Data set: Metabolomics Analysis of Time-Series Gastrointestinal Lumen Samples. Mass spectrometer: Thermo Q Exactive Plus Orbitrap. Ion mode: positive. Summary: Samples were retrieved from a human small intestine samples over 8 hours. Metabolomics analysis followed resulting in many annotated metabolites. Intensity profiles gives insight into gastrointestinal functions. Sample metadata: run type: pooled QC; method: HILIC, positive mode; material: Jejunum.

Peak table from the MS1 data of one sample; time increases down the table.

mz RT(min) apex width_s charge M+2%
598.2798 1.52 1.0e6 2 - -
595.3504 1.52 1.0e6 2 - -
439.3538 1.52 5.5e5 2 - -
313.1552 1.52 5.5e5 2 - -
398.2907 1.52 5.3e5 2 - -
214.0360 1.52 3.7e5 5 - -
156.1387 1.52 3.0e5 3 - -
315.1345 1.52 2.8e5 2 - -
223.1696 1.52 2.5e5 3 - -
497.3480 1.52 2.4e5 2 - -
597.3659 1.53 1.9e6 1 - -
333.1451 1.53 1.9e6 2 1 -
301.1190 1.53 1.3e6 2 1 -
425.3382 1.53 4.3e5 2 - -
258.1707 1.53 3.5e5 2 - -
180.1023 1.53 3.0e5 3 - -
128.1072 1.53 2.7e5 2 - -
303.2284 1.53 2.7e5 2 - -
212.0924 1.53 2.3e5 2 - -
144.1022 1.54 1.7e6 2 - -
142.1230 1.54 1.6e6 2 - -
88.1122 1.54 9.6e5 5 - -
124.1124 1.54 8.1e5 1 - -
153.0913 1.54 5.3e5 2 - -
378.2032 1.54 4.9e5 3 1 -
107.0857 1.54 4.7e5 2 - -
125.0963 1.54 4.4e5 2 - -
152.1074 1.54 4.3e5 2 - -
126.0916 1.54 3.9e5 1 - -
299.1397 1.54 1.4e6 2 1 -
210.1105 1.54 8.7e5 2 - -
330.1579 1.54 3.0e5 2 - -
60.0447 1.55 1.0e6 5 - -
245.0885 1.56 4.7e5 2 - -
397.3069 1.56 4.4e5 3 - -
301.1552 1.56 2.4e5 2 - -
102.1279 1.57 1.5e6 22 1 -
186.0878 1.57 1.3e6 2 - -
88.1122 1.57 1.0e6 4 - -
123.1000 1.57 8.7e5 10 - -
97.0398 1.57 8.7e5 2 - -
61.0399 1.57 5.3e5 26 - -
86.0602 1.58 1.3e6 2 - -
60.0447 1.58 1.3e6 2 - -
84.0639 1.58 3.4e5 58 - -
468.2825 1.58 3.4e5 3 1 -
111.0555 1.59 2.9e5 2 - -
101.0792 1.60 1.4e6 5 - -
214.1022 1.61 1.0e6 99 - -
114.0916 1.61 4.2e5 5 - -
74.0965 1.62 2.1e6 8 - -
214.0364 1.62 3.3e5 4 - -
168.0771 1.63 2.2e5 3 - -
88.1122 1.64 9.2e5 4 1 -
181.0724 1.64 8.0e5 2 - -
240.1810 1.65 2.2e6 3 1 -
133.0862 1.65 5.7e5 3 - -
177.1124 1.65 2.8e5 3 - -
123.1004 1.66 8.4e5 3 - -
434.0759 1.67 2.8e5 3 - -
79.0213 1.68 7.5e5 2 - -
326.3789 1.68 5.2e5 3 - -
352.1535 1.68 2.4e5 4 - -
262.0385 1.69 1.1e6 4 1 -
182.0817 1.69 3.5e5 4 - -
307.0963 1.69 3.0e5 4 - -
152.0709 1.69 9.6e5 2 - -
214.1488 1.69 5.9e5 8 - -
279.0651 1.69 5.8e5 5 - -
114.0916 1.69 4.8e5 174 - -
256.1760 1.70 2.5e6 3 1 -
356.3529 1.70 2.6e5 3 - -
284.2075 1.70 2.2e5 3 - -
77.0387 1.71 1.7e6 19 - -
110.0603 1.71 1.2e6 3 - -
664.2212 1.71 6.4e5 2 - -
666.2183 1.71 4.6e5 2 1 27
662.2238 1.71 3.7e5 2 - -
299.0679 1.71 3.4e5 5 - -
89.0599 1.72 1.2e6 2 - -
173.0789 1.72 6.0e5 2 - -
628.2446 1.72 5.8e5 2 1 46
133.0862 1.72 5.1e5 3 - -
626.2474 1.72 4.6e5 2 1 -
152.0709 1.72 1.7e6 2 1 -
322.1437 1.72 1.2e6 5 1 -
277.0860 1.72 1.2e6 4 1 3
254.0099 1.73 1.0e6 4 1 -
300.2024 1.74 1.7e6 2 1 -
101.0793 1.74 6.9e5 5 - -
360.3633 1.74 5.4e5 3 - -
283.1757 1.74 4.5e5 3 - -
301.1190 1.74 3.4e5 6 1 -
299.1397 1.74 3.3e5 7 1 -
74.0965 1.75 2.2e6 2 - -
522.0746 1.75 8.4e5 3 1 10
328.3217 1.75 6.7e5 2 1 -
368.4258 1.75 5.8e5 2 1 -
233.1863 1.75 4.4e5 3 - -
299.1607 1.75 2.6e5 9 - -
170.1179 1.75 7.1e5 4 1 -
188.1284 1.75 3.9e5 4 - -
344.3087 1.77 1.4e6 2 1 30
332.3319 1.77 1.3e6 4 1 -
118.0865 1.77 9.0e5 3 - -
74.0966 1.79 2.0e6 2 - -
344.2288 1.79 1.2e6 2 1 -
213.0988 1.80 4.3e5 10 - -
326.3425 1.81 1.4e6 2 1 -
396.1120 1.81 9.6e5 4 1 -
304.3005 1.81 6.8e5 2 1 -
388.2549 1.82 1.0e6 3 1 -
156.1023 1.82 5.3e5 7 - -
219.1708 1.82 3.9e5 7 - -
174.1129 1.82 3.9e5 7 - -
128.1072 1.82 2.2e5 7 - -
60.0447 1.82 9.1e5 18 - -
92.0371 1.82 3.5e5 2 - -
276.1194 1.82 2.3e5 2 - -
239.1493 1.83 6.2e5 5 1 -
279.0651 1.83 2.2e5 6 - -
284.3318 1.84 5.2e5 2 1 -
256.1758 1.84 3.9e5 5 - -
230.1030 1.85 5.9e5 5 - -
275.1606 1.85 4.5e5 3 - -
110.0603 1.86 1.0e6 3 - -
432.2811 1.86 8.8e5 3 1 -
121.0398 1.86 8.4e5 2 - -
286.1403 1.87 1.2e6 3 1 -
300.1560 1.87 2.9e5 3 - -
300.2023 1.87 2.8e5 4 - -
121.0399 1.88 1.6e6 3 1 -
291.0958 1.88 1.4e6 3 1 -
613.3030 1.88 7.0e5 9 1 -
101.0793 1.88 6.0e5 3 - -
612.2952 1.88 3.2e5 10 - -
293.1138 1.89 2.2e5 3 - -
284.2955 1.90 6.4e5 3 1 -
476.3074 1.90 5.3e5 4 1 -
101.0792 1.91 6.1e5 3 - -
104.0708 1.91 3.5e5 5 - -
271.0821 1.92 2.3e5 3 - -
228.2691 1.94 2.7e5 2 - -
520.3341 1.95 3.7e5 4 1 -
346.1768 1.95 2.4e5 3 1 -
101.0793 1.96 6.4e5 3 - -
84.0639 1.96 3.0e5 108 - -
144.9825 1.97 2.3e6 4 1 44
214.1454 1.97 4.7e5 3 - -
126.0915 1.97 2.9e5 3 - -
217.1197 1.98 2.5e5 3 - -
74.0966 1.98 2.0e6 13 - -
135.1018 1.99 1.2e6 21 - -
214.1488 2.00 5.6e5 2 - -
88.1122 2.02 9.3e5 2 - -
242.2847 2.02 6.8e5 2 1 -
214.1437 2.02 3.1e5 2 - -
244.2277 2.03 2.6e6 3 1 -
258.2797 2.03 5.2e5 3 1 -
182.0818 2.04 2.6e5 6 - -
77.0388 2.04 1.3e6 4 - -
583.2561 2.05 8.8e5 12 1 8
272.2338 2.06 5.1e5 5 1 -
228.2327 2.07 1.4e6 3 1 -
214.1448 2.07 4.2e5 2 - -
214.0711 2.08 2.4e5 3 - -
61.0399 2.10 4.6e5 3 - -
74.0966 2.10 1.8e6 2 - -
214.2532 2.10 1.5e6 2 1 -
305.1503 2.10 2.5e5 3 - -
74.0965 2.12 2.0e6 3 - -
230.2484 2.12 9.0e5 3 1 -
61.0399 2.14 5.0e5 2 - -
77.0386 2.14 1.7e6 3 - -
101.0794 2.14 5.4e5 2 - -
214.1092 2.14 3.1e5 4 - -
74.0966 2.15 2.0e6 2 - -
88.1123 2.15 8.7e5 2 - -
534.3650 2.15 4.0e5 5 1 -
135.1018 2.16 1.1e6 6 1 -
214.1443 2.16 4.0e5 1 - -
80.0496 2.16 2.9e5 75 - -
61.0400 2.18 4.3e5 1 - -
61.0400 2.19 5.0e5 12 - -
103.9557 2.20 2.3e5 67 - -
88.1123 2.20 9.1e5 5 - -
214.0335 2.20 6.3e5 18 1 -
490.9814 2.21 1.6e6 2 1 63
488.9845 2.21 9.7e5 2 1 -
146.9807 2.21 8.5e5 39 - -
494.9754 2.21 3.9e5 2 - -
77.0387 2.22 1.7e6 6 - -
102.1280 2.22 1.3e6 2 - -
123.1004 2.22 8.1e5 1 - -
214.1486 2.22 6.5e5 10 1 -
95.0493 2.22 4.3e5 15 - -
256.3005 2.22 1.2e6 3 1 -
124.0872 2.22 3.9e5 16 - -
135.1019 2.23 1.1e6 9 - -
214.0361 2.23 3.3e5 2 - -
77.0388 2.26 1.5e6 2 - -
102.1280 2.26 1.3e6 5 - -
101.0793 2.26 6.4e5 6 - -
522.0748 2.26 2.3e5 7 - -
74.0966 2.26 2.1e6 3 - -
88.1123 2.26 8.3e5 3 - -
74.0966 2.28 1.9e6 1 - -
426.3223 2.28 7.5e5 6 1 -
454.3537 2.28 5.2e5 5 1 -
77.0387 2.29 1.6e6 5 1 -
214.0303 2.29 5.7e5 4 - -
214.1450 2.29 5.2e5 3 - -
383.4004 2.29 4.5e5 3 1 -
60.0447 2.31 7.6e5 6 - -
123.1000 2.32 1.1e6 8 - -
235.1808 2.33 3.7e5 4 - -
369.3847 2.33 2.2e5 2 - -
328.3219 2.33 2.2e5 2 - -
86.0602 2.33 9.1e5 2 - -
479.3854 2.34 9.4e5 5 1 7
146.0815 2.34 5.6e5 4 - -
346.1979 2.34 4.2e5 5 1 -
416.3168 2.35 1.2e6 5 1 4
434.3274 2.35 1.1e6 5 1 -
88.1122 2.36 8.3e5 2 - -
214.1454 2.36 5.1e5 5 - -
158.1907 2.36 2.7e5 3 - -
74.0966 2.37 1.9e6 10 - -
135.1019 2.37 9.4e5 3 - -
164.1438 2.37 2.7e5 3 - -
583.2562 2.38 1.2e6 9 1 7
431.3852 2.38 8.4e5 81 - -
381.1452 2.38 4.2e5 7 1 -
214.0323 2.39 5.8e5 6 1 -
214.0710 2.39 2.9e5 4 - -
77.0387 2.39 1.7e6 3 1 -
61.0399 2.40 4.8e5 1 - -
214.0348 2.40 5.5e5 3 - -
180.1023 2.41 3.3e5 3 - -
200.2378 2.41 2.3e5 2 - -
60.0447 2.42 8.1e5 2 - -
396.1120 2.42 2.6e5 6 1 -
135.1018 2.43 1.0e6 11 - -
226.1082 2.43 2.8e5 11 - -
88.1122 2.44 8.2e5 4 - -
102.1279 2.44 1.3e6 14 - -
60.0447 2.45 8.0e5 5 - -
151.0968 2.46 7.3e5 2 - -
74.0966 2.48 1.9e6 2 - -
77.0386 2.49 1.7e6 1 - -
214.1503 2.49 3.8e5 2 - -
88.1123 2.49 8.1e5 3 - -
74.0966 2.50 1.9e6 1 - -
214.0312 2.50 5.9e5 8 - -
378.1569 2.50 2.7e5 3 - -
88.1122 2.51 8.7e5 8 - -
168.0659 2.51 6.0e5 4 1 -
430.3902 2.52 3.0e5 3 - -
123.1000 2.53 8.3e5 16 - -
301.1400 2.53 2.7e5 14 - -
95.0493 2.54 4.7e5 22 - -
214.0358 2.54 4.1e5 7 1 -
214.0708 2.54 2.7e5 6 - -
74.0966 2.55 1.9e6 3 - -
214.1463 2.55 6.6e5 14 - -
150.1281 2.56 5.3e5 4 1 -
184.1336 2.57 7.0e5 3 1 -
434.3273 2.57 1.2e6 6 1 -
416.3168 2.57 1.1e6 7 1 6
479.3853 2.57 7.8e5 6 1 -
426.3221 2.57 2.6e5 6 1 -
456.3094 2.57 2.2e5 5 - -
60.0447 2.58 7.5e5 5 - -
102.1279 2.58 1.3e6 16 - -
89.0599 2.59 2.4e5 23 - -
381.1451 2.59 4.4e5 7 - -
214.1505 2.60 3.8e5 3 - -
402.3586 2.60 3.1e5 3 - -
74.0965 2.61 2.0e6 4 - -
101.0792 2.61 6.7e5 10 - -
198.1772 2.61 2.6e5 5 - -
60.0447 2.62 7.5e5 2 - -
298.0975 2.62 5.8e5 4 1 -
135.1018 2.63 1.2e6 6 - -
130.1593 2.63 6.4e5 2 - -
96.0446 2.63 5.7e5 1 - -
214.0710 2.63 3.0e5 6 - -
88.1122 2.64 7.9e5 1 1 -
77.0387 2.67 1.9e6 6 - -
214.0331 2.67 6.3e5 8 1 -
184.1124 2.67 3.6e5 3 - -
131.1627 2.68 1.1e6 3 1 -
88.1123 2.68 8.3e5 2 - -
135.1018 2.69 1.1e6 11 1 -
330.3374 2.69 2.3e5 2 1 -
74.0966 2.69 1.9e6 5 - -
158.0816 2.69 3.6e5 5 - -
60.0447 2.70 9.0e5 16 - -
92.0371 2.70 3.2e5 1 - -
74.0966 2.72 1.7e6 1 - -
88.1122 2.73 8.6e5 3 - -
248.1286 2.73 2.3e5 4 - -
77.0387 2.73 1.6e6 3 - -
178.1231 2.73 6.0e5 7 1 -
214.1455 2.73 5.9e5 4 - -
96.0446 2.74 2.3e6 2 - -
214.0296 2.74 3.7e5 4 - -
88.1123 2.75 9.2e5 3 - -
197.0927 2.75 2.4e5 4 - -
195.0656 2.75 2.3e5 11 - -
74.0966 2.75 1.9e6 2 - -
144.9825 2.75 1.6e6 70 - -
77.0387 2.76 1.7e6 2 1 -
214.0356 2.76 4.2e5 2 - -
74.0966 2.78 1.8e6 3 - -
61.0399 2.79 5.0e5 24 - -
199.1081 2.79 4.9e5 5 - -
92.0371 2.79 2.3e5 3 - -
77.0388 2.81 1.5e6 4 - -
214.0316 2.81 5.9e5 4 - -
214.1443 2.81 3.6e5 3 - -
74.0965 2.81 1.9e6 2 - -
136.1124 2.82 7.9e5 6 1 -
176.1073 2.82 1.2e6 4 1 -
74.0966 2.83 1.8e6 5 - -
214.1477 2.84 6.2e5 8 - -
127.0505 2.84 3.6e5 9 - -
340.2602 2.84 2.8e5 9 - -
396.1924 2.86 3.5e5 4 1 -
77.0388 2.86 1.7e6 11 - -
214.1506 2.86 4.7e5 7 1 16
214.1441 2.87 3.9e5 2 - -
214.0353 2.88 5.8e5 4 - -
238.1465 2.89 3.9e5 2 - -
338.1795 2.89 3.4e5 2 - -
160.1336 2.89 2.5e5 5 - -
190.1230 2.90 3.2e5 6 1 -
210.1150 2.91 8.5e5 4 1 -
215.0703 2.91 6.3e5 5 - -
214.1447 2.91 4.4e5 4 1 -
218.1183 2.91 2.8e5 5 - -
481.2992 2.91 2.8e5 8 - -
534.3471 2.92 1.5e6 12 - -
92.0371 2.92 3.3e5 4 - -
193.0882 2.92 3.1e5 4 - -
247.1084 2.93 4.8e5 6 - -
242.1507 2.93 2.8e5 15 - -
101.0793 2.94 6.1e5 9 - -
150.0587 2.94 3.6e5 5 - -
274.1227 2.94 2.6e6 5 1 5
62.0433 2.94 1.9e6 4 - -
62.0370 2.94 1.3e6 3 - -
86.0602 2.95 3.3e5 7 - -
62.0369 2.95 1.3e6 3 - -
274.2748 2.95 6.0e5 4 1 -
339.3460 2.95 4.5e5 12 - -
535.3506 2.95 4.4e5 13 - -
398.3750 2.95 3.5e5 7 - -
244.1338 2.96 1.1e6 4 1 -
447.3479 2.96 2.2e5 6 - -
123.1000 2.97 8.0e5 8 - -
74.0966 2.99 1.8e6 6 - -
306.1192 2.99 2.2e5 33 - -
135.1019 3.02 1.1e6 19 - -
74.0966 3.03 1.8e6 3 - -
116.1436 3.03 2.4e5 19 - -
123.1000 3.04 8.9e5 5 - -
214.1474 3.04 6.3e5 17 - -
102.1279 3.05 1.4e6 11 - -
88.1123 3.05 8.5e5 14 - -
351.1347 3.06 1.9e6 8 1 4
77.0387 3.06 1.6e6 3 1 -
214.1020 3.06 1.0e6 3 - -
74.0966 3.07 1.8e6 4 - -
230.2484 3.08 5.5e5 3 1 -
214.0302 3.08 4.7e5 5 - -
207.1786 3.08 3.0e5 3 - -
396.1925 3.08 2.5e5 6 - -
198.1772 3.08 2.5e5 4 - -
432.3886 3.10 2.2e5 9 - -
77.0387 3.11 1.7e6 3 1 -
124.0872 3.11 4.1e5 55 - -
279.1710 3.12 8.2e5 4 1 -
214.0359 3.12 4.1e5 9 - -
431.3851 3.12 6.7e5 10 - -
61.0400 3.12 2.1e6 2 - -
60.0447 3.12 8.1e5 5 - -
134.0967 3.12 2.4e5 9 - -
214.1017 3.14 9.7e5 15 - -
280.1550 3.14 7.4e5 4 1 -
74.0966 3.15 1.8e6 4 - -
61.0400 3.16 1.9e6 6 - -
92.0371 3.16 4.5e5 1 - -
164.1074 3.18 2.0e6 8 - -
202.1443 3.18 2.6e5 8 - -
60.0447 3.18 8.0e5 5 - -
185.0925 3.18 2.9e5 5 - -
230.1032 3.19 3.5e5 6 - -
151.0969 3.22 7.1e5 78 - -
141.0007 3.22 2.6e6 10 - -
